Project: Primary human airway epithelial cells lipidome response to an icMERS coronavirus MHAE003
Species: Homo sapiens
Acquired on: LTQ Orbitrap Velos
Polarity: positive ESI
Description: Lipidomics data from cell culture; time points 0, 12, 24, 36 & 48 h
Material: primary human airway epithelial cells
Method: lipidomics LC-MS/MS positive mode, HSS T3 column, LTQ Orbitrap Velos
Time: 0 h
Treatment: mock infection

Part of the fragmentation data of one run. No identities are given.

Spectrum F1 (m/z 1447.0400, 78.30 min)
[575.7603, 16%]
[717.6952, 8%]
[843.7716, 10%]
[845.7458, 13%]
[853.8118, 100%]
[854.6995, 45%]
[855.8894, 10%]
[871.6327, 89%]
[872.7827, 74%]
[873.7458, 8%]
[881.5885, 16%]
[882.8407, 13%]
[899.7416, 23%]
[920.5114, 15%]
[1362.2882, 17%]
[1386.9432, 20%]
[1387.8530, 22%]
[1389.6654, 8%]
[1404.7875, 9%]
[1429.0276, 23%]
[1429.7928, 41%]
[1430.9355, 9%]

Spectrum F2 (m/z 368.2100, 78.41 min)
[132.1252, 100%]
[176.1967, 1%]
[180.1761, 2%]
[196.2076, 1%]
[242.2778, 2%]
[251.9109, 2%]
[268.1583, 1%]
[280.3163, 3%]
[283.1359, 3%]
[293.3526, 1%]
[297.2179, 1%]
[305.3083, 2%]
[307.2292, 2%]
[309.2404, 1%]
[310.3531, 10%]
[311.3705, 3%]
[312.3846, 3%]
[322.3970, 2%]
[326.3589, 3%]
[333.3702, 2%]
[350.3957, 26%]
[351.3470, 15%]

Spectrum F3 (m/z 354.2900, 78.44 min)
[103.0924, 100%]
[118.1537, 26%]
[175.1541, 77%]
[267.1163, 1%]
[295.3281, 2%]
[336.3099, 17%]
[337.3362, 47%]
[338.2776, 1%]

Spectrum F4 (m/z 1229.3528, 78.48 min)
[475.6519, 14%]
[666.9430, 15%]
[800.8727, 11%]
[1022.0914, 17%]
[1063.0759, 12%]
[1083.0758, 12%]
[1099.3456, 11%]
[1111.2692, 22%]
[1120.6552, 14%]
[1145.5835, 14%]
[1153.7870, 47%]
[1169.6986, 13%]
[1173.4171, 23%]
[1174.6637, 13%]
[1182.5840, 19%]
[1184.8568, 15%]
[1186.4252, 16%]
[1191.5732, 11%]
[1201.6046, 27%]
[1211.6399, 100%]
[1212.5966, 65%]
[1213.2520, 11%]

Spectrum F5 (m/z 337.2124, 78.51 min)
[169.1784, 4%]
[175.2231, 3%]
[179.1923, 7%]
[180.2010, 3%]
[189.2355, 3%]
[207.2584, 6%]
[239.2108, 4%]
[249.2914, 3%]
[252.2086, 4%]
[253.2231, 3%]
[259.8679, 3%]
[266.2838, 5%]
[269.2755, 5%]
[273.2826, 5%]
[275.1433, 3%]
[277.3311, 16%]
[278.2783, 7%]
[279.2916, 13%]
[281.2977, 4%]
[293.3436, 4%]
[319.3553, 100%]
[320.3554, 19%]

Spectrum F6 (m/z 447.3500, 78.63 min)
[141.1558, 60%]
[149.1973, 5%]
[243.2669, 2%]
[279.1885, 3%]
[286.0380, 2%]
[288.1764, 9%]
[289.2864, 100%]
[307.3264, 30%]
[341.4236, 2%]
[343.2260, 2%]
[349.4189, 2%]
[361.4077, 2%]
[362.4041, 2%]
[363.2328, 3%]
[370.3257, 2%]
[387.4523, 7%]
[389.4493, 8%]
[401.8493, 2%]
[405.4830, 2%]
[411.4599, 3%]
[431.3291, 49%]
[432.1484, 2%]

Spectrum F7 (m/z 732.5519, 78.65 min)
[184.1285, 100%]
[393.4425, 5%]
[394.4520, 5%]
[476.4967, 2%]
[496.5753, 4%]
[544.7002, 2%]
[547.5577, 4%]
[591.7214, 13%]
[603.7296, 3%]
[620.0209, 2%]
[647.2457, 4%]
[671.6183, 2%]
[672.7633, 10%]
[673.7881, 4%]
[674.5654, 6%]
[687.8113, 2%]
[688.9492, 2%]
[689.9241, 2%]
[713.9370, 9%]
[714.8438, 27%]
[715.7418, 30%]
[723.4061, 3%]

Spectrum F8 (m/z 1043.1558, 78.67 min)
[572.8987, 9%]
[578.8311, 8%]
[754.7838, 10%]
[790.8661, 9%]
[808.9879, 8%]
[810.9783, 13%]
[817.5741, 12%]
[828.9869, 11%]
[867.9365, 12%]
[895.7676, 9%]
[913.0167, 11%]
[922.7616, 14%]
[958.7814, 8%]
[969.7467, 11%]
[983.4071, 21%]
[991.4823, 8%]
[997.4169, 13%]
[1001.0409, 10%]
[1007.4967, 10%]
[1024.9006, 16%]
[1025.7568, 93%]
[1026.5282, 100%]

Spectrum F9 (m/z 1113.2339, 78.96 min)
[352.6548, 18%]
[616.5822, 18%]
[652.7044, 21%]
[800.9733, 21%]
[850.0708, 19%]
[861.5760, 31%]
[865.9851, 20%]
[875.8497, 22%]
[898.2413, 19%]
[900.9001, 18%]
[980.3541, 18%]
[981.3229, 18%]
[1013.1073, 14%]
[1029.8401, 26%]
[1055.1105, 45%]
[1056.3744, 19%]
[1057.1718, 18%]
[1075.4954, 24%]
[1096.6132, 100%]
[1097.4486, 47%]
[1103.4501, 14%]
[1105.7573, 26%]

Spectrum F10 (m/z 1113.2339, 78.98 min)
[487.9542, 13%]
[605.7959, 16%]
[716.8198, 21%]
[774.6862, 13%]
[779.1240, 19%]
[803.0485, 18%]
[814.1375, 16%]
[838.6174, 14%]
[894.9163, 16%]
[911.8700, 14%]
[952.4071, 13%]
[983.1122, 27%]
[999.9873, 15%]
[1015.6708, 23%]
[1028.8275, 34%]
[1054.9979, 17%]
[1056.1838, 50%]
[1059.3013, 17%]
[1069.6406, 19%]
[1070.4105, 15%]
[1082.3269, 16%]
[1095.6022, 100%]

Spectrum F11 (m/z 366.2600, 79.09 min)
[169.0379, 4%]
[178.2283, 5%]
[196.0516, 4%]
[198.2433, 4%]
[213.2175, 4%]
[228.2847, 5%]
[268.3102, 20%]
[279.3232, 7%]
[293.3618, 5%]
[302.3205, 4%]
[305.2246, 4%]
[306.3114, 61%]
[307.2635, 14%]
[309.2074, 14%]
[310.3220, 5%]
[324.3553, 11%]
[325.1889, 7%]
[335.3243, 5%]
[339.1072, 7%]
[344.0147, 4%]
[348.3893, 100%]
[349.4171, 73%]

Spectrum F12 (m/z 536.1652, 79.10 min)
[149.0448, 58%]
[167.0553, 22%]
[221.0840, 10%]
[223.0635, 8%]
[225.0426, 7%]
[239.0943, 6%]
[261.9057, 5%]
[279.9162, 3%]
[281.0510, 55%]
[299.0616, 100%]
[302.9086, 5%]
[320.9193, 11%]
[322.9149, 6%]
[326.9642, 4%]
[341.0177, 5%]
[344.9762, 32%]
[358.8436, 12%]
[359.0280, 13%]
[392.8498, 7%]
[415.0361, 17%]
[417.8570, 39%]
[476.8691, 10%]

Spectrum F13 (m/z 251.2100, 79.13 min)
[108.0766, 1%]
[123.1425, 4%]
[133.1599, 3%]
[141.1263, 2%]
[154.2035, 100%]
[154.9417, 8%]
[162.2114, 1%]
[163.9425, 2%]
[175.2085, 7%]
[193.2227, 9%]
[195.1635, 5%]
[206.1751, 1%]
[209.2024, 5%]
[210.2549, 2%]
[234.2980, 24%]
[235.1674, 2%]
[236.1097, 1%]

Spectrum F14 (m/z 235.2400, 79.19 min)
[97.1131, 4%]
[112.1441, 4%]
[121.1560, 2%]
[132.9097, 5%]
[135.0511, 4%]
[136.1432, 22%]
[138.9855, 6%]
[150.1168, 2%]
[163.0745, 4%]
[167.1577, 2%]
[175.1680, 37%]
[178.2288, 100%]
[179.0803, 12%]
[190.0347, 3%]
[193.1062, 94%]
[194.2143, 2%]
[208.1908, 2%]
[218.2783, 34%]

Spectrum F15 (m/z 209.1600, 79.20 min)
[126.0851, 3%]
[127.0173, 2%]
[141.0036, 3%]
[149.1491, 54%]
[152.9128, 5%]
[166.9844, 44%]
[167.8743, 3%]
[173.9088, 2%]
[190.1902, 4%]
[191.2110, 100%]
[192.2113, 14%]

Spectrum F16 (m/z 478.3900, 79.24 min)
[102.1279, 6%]
[103.1310, 1%]
[109.1012, 2%]
[123.1168, 3%]
[135.1167, 2%]
[142.1229, 1%]
[167.9939, 3%]
[232.9665, 1%]
[263.9004, 3%]
[301.1132, 1%]
[304.9042, 15%]
[320.9149, 2%]
[322.9147, 29%]
[359.8416, 8%]
[360.8389, 29%]
[394.8485, 1%]
[410.1548, 1%]
[418.8558, 38%]
[419.8530, 100%]
[420.8600, 1%]
[436.8557, 2%]
[437.8630, 3%]

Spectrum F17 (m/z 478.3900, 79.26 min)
[179.1704, 13%]
[267.3106, 9%]
[336.2241, 16%]
[357.4270, 12%]
[360.9922, 18%]
[375.2939, 9%]
[393.2179, 12%]
[394.2645, 25%]
[395.2641, 12%]
[403.1730, 11%]
[415.1783, 14%]
[419.5048, 33%]
[420.4824, 32%]
[421.3190, 13%]
[432.5229, 28%]
[433.5326, 22%]
[442.4755, 14%]
[443.4667, 17%]
[450.5115, 15%]
[461.5233, 100%]
[462.4477, 13%]
[470.0036, 9%]

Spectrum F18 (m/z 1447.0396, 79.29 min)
[448.6743, 6%]
[575.6737, 8%]
[576.7229, 6%]
[604.9654, 5%]
[825.6411, 6%]
[853.7278, 42%]
[854.7363, 26%]
[871.7188, 100%]
[872.7476, 67%]
[897.7412, 7%]
[899.8921, 10%]
[916.1447, 6%]
[1034.9841, 5%]
[1237.0746, 5%]
[1361.8721, 8%]
[1384.8276, 7%]
[1386.9453, 7%]
[1387.9510, 12%]
[1400.9191, 10%]
[1403.0238, 9%]
[1429.0530, 29%]
[1429.9965, 16%]

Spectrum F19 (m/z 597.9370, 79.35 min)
[379.3975, 7%]
[388.3192, 6%]
[480.4343, 6%]
[482.4953, 7%]
[503.1760, 6%]
[509.4843, 8%]
[513.2552, 20%]
[516.4797, 6%]
[521.7385, 11%]
[524.6595, 6%]
[537.5373, 38%]
[538.2706, 72%]
[539.3636, 15%]
[540.6750, 12%]
[553.7770, 10%]
[554.5590, 11%]
[561.5802, 11%]
[562.8194, 8%]
[568.9583, 6%]
[579.5628, 60%]
[580.5804, 100%]
[581.6900, 33%]

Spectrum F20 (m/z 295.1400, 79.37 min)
[113.1191, 3%]
[123.1199, 2%]
[137.1699, 5%]
[178.2256, 9%]
[180.2241, 39%]
[181.2071, 38%]
[192.2339, 2%]
[193.2197, 3%]
[195.2394, 17%]
[197.1942, 2%]
[203.2568, 2%]
[205.2274, 2%]
[207.2038, 2%]
[221.2459, 3%]
[225.2158, 2%]
[239.1590, 5%]
[241.2913, 3%]
[253.2609, 15%]
[259.2905, 7%]
[276.3387, 7%]
[277.3054, 100%]
[278.3270, 62%]

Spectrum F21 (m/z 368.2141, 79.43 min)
[103.0520, 1%]
[132.1387, 100%]
[132.8525, 4%]
[175.2255, 1%]
[182.1416, 2%]
[196.0626, 1%]
[225.1551, 1%]
[237.1739, 1%]
[283.2769, 1%]
[284.1518, 3%]
[286.3491, 1%]
[293.3224, 2%]
[305.1060, 2%]
[308.3694, 7%]
[309.3302, 1%]
[310.3652, 6%]
[323.3817, 2%]
[327.3521, 2%]
[333.3230, 2%]
[336.3311, 1%]
[350.3951, 27%]
[360.1158, 2%]

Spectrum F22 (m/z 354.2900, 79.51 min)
[103.1157, 100%]
[175.1853, 74%]
[270.2127, 1%]
[294.3438, 2%]
[295.2395, 1%]
[296.2627, 1%]
[337.4035, 39%]

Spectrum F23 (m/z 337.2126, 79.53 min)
[127.1124, 3%]
[133.1113, 2%]
[138.0093, 3%]
[143.0528, 2%]
[168.0360, 2%]
[235.2621, 6%]
[241.1225, 4%]
[255.3035, 5%]
[257.1628, 2%]
[266.1816, 3%]
[275.3085, 4%]
[277.3022, 29%]
[278.3239, 4%]
[279.1611, 12%]
[281.2918, 4%]
[290.2221, 2%]
[294.3060, 2%]
[295.2748, 12%]
[301.3478, 18%]
[309.3206, 3%]
[319.3697, 100%]
[320.3312, 18%]

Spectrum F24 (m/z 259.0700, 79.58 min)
[111.1524, 21%]
[122.1624, 9%]
[133.1595, 9%]
[142.1277, 9%]
[143.1714, 9%]
[144.1792, 17%]
[156.1523, 10%]
[157.0959, 9%]
[161.1670, 11%]
[172.1284, 7%]
[184.0869, 23%]
[200.2144, 72%]
[201.0743, 45%]
[202.1044, 48%]
[202.7755, 13%]
[216.2151, 70%]
[217.2661, 77%]
[218.1195, 8%]
[230.2381, 27%]
[241.3032, 100%]
[242.2602, 68%]
[255.2564, 7%]

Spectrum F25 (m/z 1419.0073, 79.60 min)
[814.9587, 14%]
[834.9803, 23%]
[843.8040, 30%]
[854.9789, 11%]
[1032.2365, 11%]
[1051.2552, 11%]
[1174.7963, 19%]
[1216.7412, 12%]
[1245.4174, 11%]
[1248.7688, 15%]
[1253.7722, 13%]
[1296.8931, 12%]
[1333.5106, 17%]
[1334.3859, 14%]
[1358.8585, 47%]
[1359.7097, 25%]
[1361.3879, 14%]
[1362.1051, 18%]
[1364.0929, 10%]
[1374.4161, 17%]
[1400.8270, 100%]
[1401.9076, 13%]

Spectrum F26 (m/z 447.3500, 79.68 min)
[141.1048, 50%]
[141.8980, 2%]
[149.0716, 8%]
[195.2406, 2%]
[235.2529, 8%]
[289.1567, 100%]
[289.9996, 3%]
[303.2649, 3%]
[307.3382, 30%]
[343.3043, 2%]
[347.2770, 2%]
[361.1487, 2%]
[363.3590, 5%]
[387.3852, 8%]
[388.2551, 4%]
[389.3471, 6%]
[405.2947, 2%]
[419.4321, 2%]
[429.4966, 42%]
[430.4425, 11%]
[431.2299, 47%]
[432.0043, 2%]

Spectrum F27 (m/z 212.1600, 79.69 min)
[86.0690, 11%]
[109.1397, 5%]
[112.0563, 3%]
[130.1409, 3%]
[140.1053, 52%]
[140.9901, 28%]
[154.1628, 100%]
[155.1858, 80%]
[167.1999, 5%]
[168.2073, 7%]
[177.1138, 1%]

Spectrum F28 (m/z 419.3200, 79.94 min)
[127.0747, 48%]
[141.1422, 4%]
[149.1145, 21%]
[149.9859, 3%]
[239.2935, 3%]
[271.3114, 3%]
[275.3061, 100%]
[279.3488, 3%]
[293.2862, 33%]
[332.3639, 2%]
[336.6943, 1%]
[343.4045, 2%]
[345.3770, 4%]
[353.2313, 2%]
[359.4361, 13%]
[360.2219, 2%]
[361.4240, 10%]
[376.4421, 3%]
[379.1444, 1%]
[400.9419, 3%]
[401.6587, 38%]
[411.0594, 2%]

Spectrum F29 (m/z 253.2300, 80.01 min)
[139.1719, 30%]
[140.1539, 30%]
[141.1355, 32%]
[141.9467, 2%]
[153.1935, 56%]
[155.1019, 17%]
[160.9001, 2%]
[167.1957, 4%]
[188.2139, 1%]
[196.9490, 29%]
[218.0247, 2%]
[236.2789, 100%]
[237.2460, 9%]

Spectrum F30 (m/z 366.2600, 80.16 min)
[94.1249, 18%]
[97.0854, 16%]
[109.0999, 22%]
[135.1161, 18%]
[153.0453, 16%]
[154.1201, 100%]
[164.8588, 20%]
[178.9887, 18%]
[223.0177, 17%]
[266.9899, 21%]
[277.0363, 18%]
[281.1100, 19%]
